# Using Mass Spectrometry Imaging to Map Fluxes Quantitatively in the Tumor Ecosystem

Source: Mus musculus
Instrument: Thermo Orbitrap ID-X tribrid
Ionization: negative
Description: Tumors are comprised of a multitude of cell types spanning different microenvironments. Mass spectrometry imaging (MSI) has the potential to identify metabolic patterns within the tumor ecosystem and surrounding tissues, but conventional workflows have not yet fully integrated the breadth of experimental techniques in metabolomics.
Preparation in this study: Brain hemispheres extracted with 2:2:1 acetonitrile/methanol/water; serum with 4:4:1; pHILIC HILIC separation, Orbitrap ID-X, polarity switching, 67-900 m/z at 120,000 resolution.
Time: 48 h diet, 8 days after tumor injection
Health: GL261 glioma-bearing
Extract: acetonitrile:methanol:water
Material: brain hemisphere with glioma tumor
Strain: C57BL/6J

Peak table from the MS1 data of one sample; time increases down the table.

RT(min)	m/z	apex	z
6.79	100.934	3.6e3	-
6.79	146.046	3.5e3	-
6.79	189.040	3.3e3	-
6.79	239.041	2.2e3	-
6.79	227.202	2.0e3	-
6.82	104.034	1.9e4	-
6.82	116.046	1.7e4	-
6.82	235.954	9.5e3	-
6.82	118.053	8.2e3	1
6.82	107.044	7.6e3	-
6.82	123.902	6.9e3	-
6.82	117.050	6.1e3	-
6.82	99.926	5.8e3	-
6.82	166.014	5.5e3	-
6.82	121.041	3.3e3	-
6.82	236.031	3.1e3	-
6.82	233.078	2.9e3	-
6.82	388.013	2.9e3	-
6.82	152.996	2.3e3	-
6.82	272.883	2.2e3	-
6.82	408.030	2.2e3	-
6.82	170.997	2.0e3	-
6.82	111.020	2.0e3	-
6.82	282.131	1.9e3	-
6.82	391.024	1.9e3	-
6.85	163.025	3.6e4	1
6.85	101.024	1.2e4	-
6.85	126.905	1.2e4	-
6.85	233.025	1.1e4	-
6.85	493.121	8.8e3	-
6.85	232.022	8.5e3	-
6.85	228.109	8.0e3	-
6.85	92.034	7.3e3	-
6.85	495.126	6.1e3	-
6.85	211.001	5.8e3	-
6.85	87.009	5.7e3	-
6.85	175.025	5.5e3	-
6.85	131.026	5.2e3	-
6.85	492.115	4.7e3	-
6.85	216.018	4.3e3	-
6.85	173.009	3.7e3	-
6.85	235.046	2.7e3	-
6.85	491.112	2.6e3	-
6.85	307.115	2.4e3	-
6.88	225.099	3.9e4	1
6.88	133.012	2.6e4	-
6.88	487.101	1.6e4	1
6.88	112.052	1.5e4	-
6.88	112.985	1.3e4	-
6.88	494.125	8.5e3	-
6.88	495.129	8.4e3	1
6.88	492.119	4.5e3	-
6.88	428.026	3.5e3	-
6.88	130.023	3.2e3	-
6.88	154.062	3.0e3	-
6.88	490.110	2.2e3	-
6.91	75.009	3.3e4	-
6.91	174.088	1.6e4	-
6.91	175.092	1.5e4	-
6.91	94.979	9.0e3	-
6.91	168.991	5.4e3	-
6.91	133.009	4.6e3	-
6.91	100.986	4.6e3	-
6.91	562.076	3.3e3	-
6.94	131.083	2.5e4	-
6.94	89.024	1.8e4	-
6.94	151.041	1.1e4	-
6.94	149.027	1.1e4	-
6.94	148.024	9.7e3	-
6.94	145.014	7.1e3	-
6.94	132.086	4.8e3	-
6.94	75.008	4.7e3	-
6.94	561.076	4.0e3	-
6.94	133.089	3.9e3	-
6.94	570.106	3.7e3	-
6.94	567.092	2.8e3	-
6.94	133.022	2.0e3	-
6.98	174.088	2.8e4	-
6.98	563.082	2.3e4	1
6.98	135.018	2.1e4	-
6.98	558.065	1.6e4	1
6.98	147.021	1.3e4	-
6.98	568.099	7.9e3	-
6.98	176.095	6.4e3	-
6.98	154.996	6.2e3	-
6.98	567.097	5.7e3	-
6.98	569.103	5.2e3	-
6.98	566.093	4.6e3	-
6.98	177.098	4.0e3	-
6.98	133.052	2.3e3	-
6.98	178.102	2.2e3	-
7.01	267.036	2.7e4	1
7.01	148.024	2.6e4	-
7.01	150.031	2.5e4	-
7.01	126.905	1.3e4	-
7.01	166.054	1.3e4	-
7.01	154.947	8.3e3	-
7.01	146.018	8.0e3	-
7.01	232.940	7.7e3	-
7.01	92.022	5.4e3	-
7.01	104.034	4.8e3	-
7.01	310.059	4.8e3	2
7.01	305.042	2.4e3	-
7.01	102.028	2.3e3	-
7.01	133.020	2.2e3	-
7.01	239.035	2.0e3	-
7.01	642.105	1.9e3	1
7.04	116.928	2.9e4	-
7.04	149.028	2.6e4	-
7.04	611.091	2.2e4	-
7.04	606.076	2.1e4	1
7.04	610.089	1.4e4	-
7.04	280.142	1.3e4	-
7.04	278.135	1.3e4	-
7.04	112.985	1.3e4	-
7.04	279.138	1.2e4	-
7.04	156.946	1.1e4	-
7.04	351.053	1.0e4	-
7.04	140.011	9.6e3	-
7.04	308.554	9.2e3	-
7.04	609.086	8.5e3	-
7.04	193.035	8.3e3	-
7.04	277.132	7.8e3	-
7.04	306.547	7.7e3	-
7.04	608.083	7.7e3	-
7.04	309.055	7.6e3	-
7.04	309.557	7.3e3	-
7.04	307.049	7.0e3	2
7.04	308.052	6.7e3	-
7.04	305.544	6.1e3	-
7.04	306.045	4.8e3	-
7.04	87.009	4.8e3	-
7.04	275.125	4.0e3	-
7.04	356.070	3.9e3	-
7.04	98.025	3.5e3	-
7.04	276.128	3.2e3	-
7.04	78.965	2.8e3	-
7.04	103.031	2.8e3	-
7.04	91.040	2.4e3	-
7.04	302.534	2.3e3	-
7.04	68.792	2.2e3	-
7.04	68.903	2.2e3	-
7.04	68.234	2.1e3	-
7.04	239.017	1.9e3	-
7.04	122.906	1.9e3	-
7.07	347.040	3.8e4	1
7.07	352.057	2.6e4	-
7.07	196.893	2.0e4	-
7.07	353.060	1.8e4	-
7.07	354.064	1.6e4	-
7.07	355.066	8.4e3	-
7.07	350.050	7.3e3	-
7.07	239.115	7.1e3	-
7.07	243.028	5.5e3	-
7.07	234.914	3.1e3	-
7.07	243.129	2.5e3	-
7.07	613.139	2.0e3	-
7.10	158.925	7.6e3	-
7.10	452.041	2.6e3	-
7.13	332.005	2.5e3	-
7.16	390.900	1.6e4	-
7.16	197.895	8.6e3	-
7.16	414.847	8.1e3	-
7.16	122.907	7.9e3	-
7.16	531.923	6.0e3	-
7.16	194.900	3.8e3	-
7.16	488.880	3.8e3	-
7.16	140.917	3.6e3	-
7.16	178.940	2.5e3	-
7.16	178.884	2.4e3	-
7.16	672.943	2.2e3	-
7.16	198.893	2.2e3	-
7.16	370.911	1.9e3	-
7.20	237.989	3.4e4	1
7.20	512.826	1.5e4	-
7.20	610.803	1.1e4	-
7.20	219.978	3.9e3	-
7.20	629.899	3.7e3	-
7.20	433.944	3.7e3	-
7.20	427.023	3.6e3	-
7.20	335.967	2.8e3	-
7.20	531.916	2.8e3	-
7.20	412.880	2.7e3	-
7.20	294.928	2.6e3	-
7.20	196.891	2.4e3	-
7.23	431.040	3.3e4	-
7.23	432.044	2.1e4	-
7.23	433.047	1.8e4	1
7.23	194.942	1.2e4	-
7.23	434.051	1.1e4	1
7.23	430.037	1.1e4	-
7.23	512.819	7.7e3	-
7.23	429.030	5.0e3	-
7.23	118.951	4.8e3	-
7.23	529.019	4.0e3	-
7.23	130.999	3.5e3	-
7.23	78.956	3.4e3	-
7.23	531.026	3.3e3	-
7.23	78.962	3.2e3	-
7.23	78.963	2.9e3	-
7.23	346.057	2.6e3	-
7.23	532.029	2.0e3	-
7.23	351.073	2.0e3	-
7.26	334.880	1.3e4	-
7.26	133.012	1.2e4	-
7.26	429.034	8.8e3	-
7.26	524.002	6.3e3	-
7.26	117.010	5.3e3	-
7.26	78.956	5.1e3	-
7.26	78.962	4.9e3	-
7.26	530.022	3.2e3	-
7.26	330.072	3.0e3	-
7.26	555.868	2.9e3	-
7.26	272.934	2.7e3	-
7.26	510.862	2.2e3	-
7.26	96.973	1.9e3	-
7.29	118.013	1.4e4	-
7.29	135.018	8.5e3	-
7.29	163.025	8.4e3	-
7.29	336.069	6.2e3	-
7.29	333.060	5.3e3	-
7.29	322.045	4.7e3	-
7.29	75.962	3.8e3	-
7.29	329.068	2.7e3	-
7.29	328.066	2.6e3	-
7.32	156.946	1.8e4	-
7.32	116.007	1.0e4	-
7.32	314.906	5.2e3	-
7.32	90.028	4.6e3	-
7.32	412.884	4.2e3	-
7.35	174.947	2.4e4	-
7.35	236.903	2.2e4	-
7.35	115.004	2.2e4	-
7.35	161.045	1.3e4	-
7.35	185.076	9.3e3	-
7.35	74.024	8.2e3	-
7.35	333.060	7.0e3	-
7.35	96.960	5.2e3	-
7.35	92.022	4.4e3	-
7.35	282.045	4.3e3	-
7.35	394.848	2.4e3	-
7.38	254.913	2.9e4	-
7.38	174.957	2.3e4	-
7.38	116.007	2.0e4	-
7.38	324.074	1.3e4	-
7.38	325.077	1.2e4	-
7.38	138.028	1.1e4	-
7.38	323.071	8.9e3	-
7.38	173.495	8.7e3	-
7.38	91.031	7.6e3	-
7.38	87.009	7.0e3	-
7.38	314.880	7.0e3	-
7.38	73.021	5.8e3	-
7.38	75.009	5.3e3	-
7.38	281.042	5.1e3	-
7.38	321.064	4.7e3	-
7.38	280.039	4.2e3	-
7.38	125.024	3.6e3	-
7.38	201.038	3.5e3	-
7.38	198.918	3.5e3	-
7.38	314.904	3.4e3	-
7.38	156.936	3.2e3	-
7.38	223.046	3.2e3	-
7.38	72.017	3.1e3	-
7.38	74.991	2.9e3	-
7.38	323.077	2.7e3	-
7.38	278.032	2.4e3	-
7.38	363.019	2.4e3	-
7.38	182.066	2.3e3	-
7.38	324.081	2.3e3	-
7.41	277.033	3.9e4	1
7.41	265.043	2.3e4	-
7.41	163.025	2.1e4	-
7.41	259.023	9.7e3	1
7.41	299.015	8.3e3	-
7.41	216.929	8.0e3	-
7.41	262.033	5.2e3	-
7.41	75.962	5.1e3	-
7.41	322.067	5.0e3	-
7.41	278.981	4.5e3	-
7.41	225.062	4.2e3	-
7.41	239.077	4.0e3	-
7.41	359.119	3.3e3	-
7.41	99.009	2.9e3	-
7.41	234.001	2.8e3	-
7.41	71.014	2.6e3	-
7.41	264.040	2.6e3	-
7.41	274.873	2.2e3	-
7.41	396.992	2.0e3	-
7.41	285.019	1.9e3	-
7.41	283.053	1.9e3	-
7.44	116.928	2.6e4	-
7.44	112.985	1.1e4	-
7.44	149.009	5.1e3	-
7.44	139.043	4.5e3	-
7.44	560.142	4.0e3	-
7.44	259.971	1.9e3	-
7.47	135.030	2.9e4	1
7.47	445.053	2.3e4	1
7.47	234.914	1.4e4	-
7.47	128.035	9.2e3	-
7.47	452.077	7.7e3	-
7.47	453.081	6.5e3	-
7.47	451.074	6.5e3	-
7.47	99.926	5.3e3	-
7.47	100.986	4.4e3	-
7.47	276.895	4.4e3	-
7.47	450.069	4.1e3	-
7.47	454.084	3.6e3	-
7.47	118.918	3.2e3	-
7.47	560.136	2.2e3	-
7.47	152.986	2.1e3	-
7.51	207.015	2.1e4	1
7.51	149.009	1.3e4	-
7.51	189.052	8.7e3	-
7.51	253.057	8.1e3	-
7.51	172.958	7.4e3	-
7.51	154.947	7.2e3	-
7.51	92.022	6.8e3	-
7.51	91.031	5.9e3	-
7.51	192.062	5.3e3	-
7.51	122.907	4.7e3	-
7.51	312.891	4.0e3	-
7.51	91.050	3.8e3	-
7.51	213.035	3.3e3	-
7.51	190.055	3.1e3	-
7.51	136.054	2.6e3	-
7.51	147.030	2.5e3	-
7.51	449.067	2.5e3	-
7.51	116.072	2.4e3	-
7.51	629.134	2.2e3	-
7.51	194.068	2.1e3	-
7.51	637.161	2.0e3	-
7.51	209.049	2.0e3	-
7.51	176.047	1.9e3	-
7.54	194.906	2.4e4	-
7.54	166.054	1.1e4	-
7.54	154.062	7.1e3	-
7.54	193.035	6.7e3	-
7.54	242.052	5.8e3	-
7.54	105.936	4.9e3	-
7.54	135.050	3.6e3	-
7.54	116.035	2.4e3	-
7.54	635.155	2.1e3	-
7.54	91.040	2.0e3	-
7.57	252.924	8.0e3	-
7.57	83.025	6.6e3	-
7.57	294.050	5.3e3	-
7.57	157.123	5.2e3	-
7.57	293.047	5.1e3	-
7.57	295.053	4.3e3	-
7.57	291.040	3.6e3	-
7.57	99.020	3.2e3	-
7.57	292.043	2.5e3	-
7.57	78.967	2.5e3	-
7.57	117.019	2.4e3	-
7.57	137.057	2.3e3	-
7.60	174.957	3.0e4	-
7.60	93.001	2.7e4	-
7.60	112.052	1.7e4	-
7.60	241.012	1.0e4	-
7.60	134.047	9.5e3	-
7.60	296.057	9.3e3	-
7.60	90.028	7.2e3	-
7.60	179.019	5.1e3	-
7.60	172.001	5.0e3	-
7.60	77.970	3.9e3	-
7.60	74.025	3.6e3	-
7.60	231.135	3.2e3	-
7.60	117.929	2.8e3	-
7.60	145.014	2.5e3	-
7.60	243.042	2.4e3	-
7.60	166.957	2.3e3	-
7.60	196.929	2.2e3	-
7.63	116.928	3.6e4	-
7.63	221.060	2.2e4	-
7.63	154.947	1.7e4	-
7.63	221.030	1.1e4	-
7.63	99.926	8.7e3	-
7.63	75.962	7.2e3	-
7.63	222.064	7.1e3	-
7.63	123.902	7.0e3	-
7.63	224.070	7.0e3	1
7.63	327.071	5.2e3	-
7.63	223.067	4.8e3	-
7.63	180.061	4.4e3	-
7.63	149.045	4.1e3	-
7.63	565.047	3.9e3	1
7.63	276.980	3.8e3	-
7.63	330.902	3.4e3	-
7.63	180.952	3.3e3	-
7.63	87.003	3.3e3	-
7.63	209.030	3.2e3	-
7.63	136.962	2.8e3	-
7.63	107.934	2.6e3	-
7.63	194.903	2.6e3	-
7.63	177.051	2.3e3	-
7.63	274.141	2.3e3	-
7.63	159.965	2.2e3	-
7.63	158.944	2.1e3	-
